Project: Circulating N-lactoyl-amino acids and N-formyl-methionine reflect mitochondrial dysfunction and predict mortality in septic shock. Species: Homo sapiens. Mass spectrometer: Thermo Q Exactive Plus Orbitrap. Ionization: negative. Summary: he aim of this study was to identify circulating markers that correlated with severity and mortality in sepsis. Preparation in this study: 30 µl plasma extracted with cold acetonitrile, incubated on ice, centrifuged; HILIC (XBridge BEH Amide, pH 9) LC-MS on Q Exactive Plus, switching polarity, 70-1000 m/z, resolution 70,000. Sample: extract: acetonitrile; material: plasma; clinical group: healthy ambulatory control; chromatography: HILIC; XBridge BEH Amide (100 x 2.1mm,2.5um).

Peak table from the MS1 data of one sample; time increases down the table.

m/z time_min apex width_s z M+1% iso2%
293.176 2.58 2.0e5 20 1 22 -
218.031 2.58 1.8e5 15 - - -
176.984 2.58 1.8e5 11 - - -
455.080 2.58 1.7e5 20 - - -
199.098 2.58 1.5e5 11 - - -
450.263 2.58 1.5e5 23 - - -
173.958 2.58 1.4e5 9 - - -
446.292 2.58 1.4e5 12 1 30 -
315.042 2.58 1.4e5 34 - - -
389.092 2.58 1.3e5 9 - - -
179.038 2.58 1.3e5 17 - - -
289.617 2.58 1.2e5 10 2 36 -
117.929 2.58 1.2e5 17 - - -
181.010 2.58 1.2e5 11 - - -
95.980 2.58 1.1e5 11 - - -
497.276 2.58 1.1e5 26 - - -
253.616 2.58 1.1e5 10 2 30 -
174.955 2.58 1.1e5 9 - - -
275.104 2.58 1.0e5 16 - - -
253.108 2.58 9.8e4 11 - - -
232.979 2.58 9.6e4 9 - - -
284.268 2.58 9.0e4 12 - - -
106.059 2.58 8.9e4 14 - - -
122.976 2.58 8.7e4 24 - - -
96.978 2.58 8.6e4 11 - - -
179.035 2.58 8.4e4 11 - - -
276.066 2.58 8.4e4 10 - - -
295.112 2.58 8.2e4 9 - - -
254.961 2.58 8.2e4 10 - - -
186.114 2.58 8.1e4 12 - - -
363.165 2.58 8.0e4 12 2 52 -
102.020 2.58 7.9e4 19 - - -
326.147 2.58 7.5e4 7 - - -
171.066 2.58 7.3e4 16 - - -
413.218 2.58 7.2e4 21 - - -
166.984 2.58 7.1e4 16 - - -
166.051 2.58 6.5e4 11 - - -
170.082 2.58 6.4e4 12 - - -
224.062 2.58 5.7e4 10 - - -
347.118 2.58 5.6e4 27 - - -
227.093 2.58 5.5e4 11 - - -
319.140 2.58 5.4e4 11 - - -
156.001 2.58 5.1e4 44 - - -
183.030 2.58 4.9e4 9 - - -
232.925 2.58 4.8e4 6 - - -
269.123 2.58 4.8e4 9 - - -
277.156 2.58 4.2e4 18 - - -
341.124 2.58 4.1e4 20 - - -
149.082 2.58 4.0e4 6 - - -
242.104 2.58 3.8e4 10 - - -
156.999 2.58 3.7e4 40 - - -
311.051 2.60 1.9e5 9 2 28 -
191.002 2.60 1.7e5 12 - - -
268.119 2.60 1.4e5 11 - - -
157.051 2.60 1.3e5 14 - - -
139.007 2.60 1.3e5 14 - - -
311.169 2.60 1.1e5 12 - - -
353.125 2.60 1.1e5 15 - - -
204.971 2.60 1.0e5 12 - - -
173.082 2.60 9.1e4 12 - - -
256.115 2.60 8.3e4 6 - - -
169.087 2.60 8.1e4 10 - - -
134.973 2.60 7.8e4 11 - - -
246.981 2.60 7.2e4 12 - - -
339.200 2.60 7.0e4 15 - - -
208.062 2.60 6.8e4 19 - - -
530.310 2.60 6.8e4 11 - - -
115.945 2.60 6.5e4 10 - - -
164.072 2.60 5.5e4 14 - - -
357.184 2.60 5.3e4 10 - - -
265.149 2.60 4.9e4 10 - - -
164.978 2.60 4.5e4 16 - - -
198.966 2.60 4.5e4 7 - - -
505.339 2.60 4.3e4 15 - - -
297.153 2.60 4.0e4 9 - - -
514.284 2.63 3.8e5 12 1 31 -
499.292 2.63 2.9e5 16 1 27 -
87.036 2.63 2.1e5 5 - - -
112.004 2.63 1.8e5 10 - - -
127.999 2.63 1.5e5 16 - - -
296.045 2.63 1.4e5 10 2 39 -
138.020 2.63 1.4e5 9 - - -
90.047 2.63 1.2e5 4 - - -
179.071 2.63 1.2e5 10 - - -
189.113 2.63 1.1e5 11 - - -
114.056 2.63 9.5e4 15 - - -
182.032 2.63 7.6e4 16 - - -
158.950 2.63 6.6e4 10 - - -
201.113 2.63 6.2e4 16 - - -
507.223 2.63 6.2e4 45 - - -
336.160 2.63 6.2e4 7 - - -
356.175 2.63 5.7e4 9 - - -
173.046 2.63 5.6e4 31 - - -
200.986 2.63 5.5e4 10 - - -
185.082 2.63 5.5e4 12 - - -
197.093 2.63 5.4e4 19 - - -
100.986 2.63 5.1e4 24 - - -
220.945 2.63 5.1e4 16 - - -
89.043 2.63 5.0e4 14 - - -
201.077 2.63 4.5e4 15 - - -
